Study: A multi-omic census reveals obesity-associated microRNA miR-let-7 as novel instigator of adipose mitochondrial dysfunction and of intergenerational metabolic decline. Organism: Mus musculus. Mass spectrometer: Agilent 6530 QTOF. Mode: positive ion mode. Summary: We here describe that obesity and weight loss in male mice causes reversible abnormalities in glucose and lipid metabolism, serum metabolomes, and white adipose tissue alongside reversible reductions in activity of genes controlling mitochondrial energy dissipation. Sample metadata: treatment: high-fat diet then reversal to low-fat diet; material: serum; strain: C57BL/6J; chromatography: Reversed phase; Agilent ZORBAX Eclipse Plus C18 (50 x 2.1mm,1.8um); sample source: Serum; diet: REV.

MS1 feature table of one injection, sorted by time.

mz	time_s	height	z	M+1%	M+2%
702.860	556	1.0e3	-	-	-
227.126	556	1.7e3	-	-	-
263.080	556	9.0e2	-	-	-
455.309	557	1.8e3	-	-	-
261.131	557	1.1e3	-	-	-
426.313	557	8.9e2	-	-	-
228.269	557	3.8e3	1	18	-
663.451	557	1.2e3	-	-	-
446.889	557	7.1e2	-	-	-
900.452	557	6.7e2	-	-	-
443.305	558	1.4e3	-	-	-
498.903	558	1.4e3	-	-	-
899.434	558	1.1e3	-	-	-
114.066	558	7.9e2	-	-	-
158.965	559	1.6e3	-	-	-
899.446	559	1.2e3	-	-	-
1013.670	559	1.0e3	-	-	-
64.082	559	9.5e2	-	-	-
678.472	559	8.7e2	1	47	-
328.381	559	7.6e2	-	-	-
294.181	559	7.4e2	-	-	-
257.305	559	8.1e2	-	-	-
722.499	559	7.4e2	-	-	-
271.153	559	6.9e2	-	-	-
838.829	559	6.8e2	-	-	-
485.191	559	1.1e3	-	-	-
227.127	560	1.6e3	-	-	-
446.888	560	6.6e2	-	-	-
122.094	560	1.3e3	-	-	-
900.441	560	7.2e2	-	-	-
430.914	560	1.6e3	-	-	-
566.892	560	1.2e3	-	-	-
294.937	560	1.0e3	-	-	-
64.104	560	6.8e2	-	-	-
293.175	561	2.9e3	-	-	-
242.926	561	1.2e3	-	-	-
352.339	561	9.7e2	-	-	-
498.900	561	1.1e3	-	-	-
480.235	561	1.1e3	-	-	-
362.925	561	1.0e3	-	-	-
422.326	562	1.3e3	-	-	-
173.078	562	7.0e2	-	-	-
378.897	562	6.7e2	-	-	-
362.930	562	1.3e3	-	-	-
368.425	562	7.3e2	-	-	-
106.951	562	7.1e2	-	-	-
473.272	562	6.9e2	-	-	-
471.275	563	8.7e2	-	-	-
566.884	563	8.2e2	-	-	-
514.871	563	7.3e2	-	-	-
405.299	564	1.0e3	-	-	-
121.169	564	7.9e2	-	-	-
195.122	564	7.8e2	-	-	-
186.979	564	8.4e2	-	-	-
426.315	565	8.2e2	-	-	-
294.182	565	6.6e2	-	-	-
899.438	565	1.2e3	-	-	-
239.151	566	7.2e2	-	-	-
145.078	566	1.8e3	-	-	-
459.269	567	1.4e3	1	29	-
114.068	567	9.1e2	-	-	-
917.404	567	7.0e2	1	44	-
915.413	567	1.1e3	-	-	-
340.358	567	8.8e2	-	-	-
276.170	567	8.6e2	-	-	-
426.310	567	6.7e2	-	-	-
178.123	567	1.4e3	-	-	-
503.145	567	8.6e2	-	-	-
273.164	567	8.2e2	-	-	-
306.895	568	1.1e3	-	-	-
147.075	568	1.0e3	-	-	-
124.085	568	7.5e2	-	-	-
1014.671	568	6.8e2	-	-	-
722.503	569	7.9e2	-	-	-
182.189	569	7.2e2	-	-	-
141.992	570	7.9e2	-	-	-
187.984	570	3.7e3	-	-	-
70.992	570	1.5e3	-	-	-
86.948	570	1.1e3	-	-	-
238.910	570	8.6e2	-	-	-
279.152	570	2.5e3	-	-	-
147.955	570	1.8e3	-	-	-
145.077	570	1.6e3	-	-	-
118.085	570	6.7e2	-	-	-
190.978	571	1.7e3	-	-	-
217.105	571	1.4e3	-	-	-
121.138	571	1.4e3	-	-	-
147.981	571	1.3e3	-	-	-
187.128	571	9.2e2	-	-	-
112.017	571	1.9e3	-	-	-
87.937	571	9.2e2	-	-	-
284.909	571	8.7e2	-	-	-
114.064	571	7.8e2	-	-	-
147.951	571	1.7e3	-	-	-
521.243	571	1.2e3	-	-	-
280.150	571	1.1e3	2	45	-
346.134	571	1.0e3	-	-	-
114.956	571	9.2e2	-	-	-
111.944	571	7.6e2	-	-	-
188.979	572	4.3e3	-	-	-
91.008	572	3.7e3	-	-	-
100.959	572	2.9e3	-	-	-
92.505	572	2.1e3	-	-	-
138.980	572	1.0e3	-	-	-
102.962	572	8.7e2	-	-	-
124.087	572	7.5e2	-	-	-
320.850	572	7.5e2	-	-	-
69.995	572	3.9e3	-	-	-
111.021	572	3.4e3	-	-	-
124.964	572	2.9e3	-	-	-
85.941	572	2.5e3	-	-	-
126.962	572	1.8e3	-	-	-
139.989	572	1.2e3	-	-	-
397.237	572	7.3e2	1	36	-
431.147	572	7.1e2	-	-	-
523.240	572	6.6e2	-	-	-
352.339	572	9.4e2	1	39	-
211.947	572	9.1e2	-	-	-
471.282	572	8.1e2	-	-	-
201.979	572	7.8e2	-	-	-
121.171	572	7.7e2	-	-	-
562.265	572	7.3e2	-	-	-
359.881	572	7.2e2	-	-	-
128.018	573	7.3e2	-	-	-
459.273	573	1.2e3	1	36	-
334.915	573	1.0e3	-	-	-
147.079	573	8.7e2	-	-	-
291.890	573	3.9e3	-	-	-
293.886	573	3.2e3	1	16	33
252.858	573	1.1e3	-	-	-
138.977	573	9.1e2	-	-	-
332.916	574	1.0e3	-	-	-
504.274	574	6.9e2	-	-	-
458.276	574	2.6e3	-	-	-
250.864	574	1.2e3	-	-	-
455.309	574	9.8e2	-	-	-
860.608	574	3.0e3	1	35	-
232.892	574	1.8e3	-	-	-
151.035	575	2.6e3	-	-	-
257.939	575	1.3e3	-	-	-
152.036	575	8.0e2	-	-	-
234.887	575	7.6e2	-	-	-
300.878	575	7.5e2	-	-	-
421.847	575	7.2e2	-	-	-
223.989	575	2.8e3	1	23	-
129.980	575	8.5e2	-	-	-
169.046	575	7.1e2	-	-	-
273.917	575	3.0e3	-	-	-
503.266	575	9.8e2	-	-	-
274.913	575	6.7e2	-	-	-
110.010	576	2.8e3	-	-	-
140.962	576	2.5e3	-	-	-
214.919	576	1.3e3	-	-	-
173.078	576	9.0e2	-	-	-
227.126	576	8.8e2	-	-	-
82.022	576	8.4e2	-	-	-
92.007	576	1.5e3	-	-	-
145.080	576	1.4e3	-	-	-
289.890	577	2.6e3	-	-	-
255.943	577	1.8e3	-	-	-
126.985	577	1.1e3	-	-	-
248.862	577	9.7e2	-	-	-
147.977	577	9.5e2	-	-	-
257.941	577	6.9e2	-	-	-
122.056	577	2.5e3	-	-	-
272.913	577	8.8e2	-	-	-
152.946	577	7.8e2	-	-	-
230.891	577	2.7e3	-	-	-
60.045	577	2.4e3	-	-	-
419.844	577	8.4e2	-	-	-
217.106	577	6.9e2	-	-	-
133.972	578	1.4e3	-	-	-
248.866	578	9.3e2	-	-	-
181.988	578	1.6e3	-	-	-
286.894	578	1.0e3	-	-	-
195.994	579	2.4e3	1	20	-
328.918	579	1.4e3	-	-	-
113.960	579	1.0e3	-	-	-
376.820	579	7.8e2	-	-	-
417.846	579	7.9e2	-	-	-
89.010	580	1.2e3	-	-	-
149.952	580	1.6e3	-	-	-
100.936	580	1.4e3	-	-	-
183.989	581	3.0e3	-	-	-
96.965	581	1.1e3	-	-	-
151.951	581	1.0e3	-	-	-
122.053	581	2.3e3	-	-	-
183.094	581	1.6e3	-	-	-
183.130	581	9.6e2	-	-	-
318.792	581	8.0e2	-	-	-
285.896	582	1.6e3	-	-	-
259.900	582	7.0e2	-	-	-
56.943	582	1.8e3	-	-	-
110.016	582	1.7e3	-	-	-
246.863	582	3.9e3	-	-	-
139.964	582	3.6e3	-	-	-
147.979	582	7.3e2	-	-	-
142.963	583	3.6e3	-	-	-
90.009	583	3.2e3	-	-	-
142.053	583	2.7e3	-	-	-
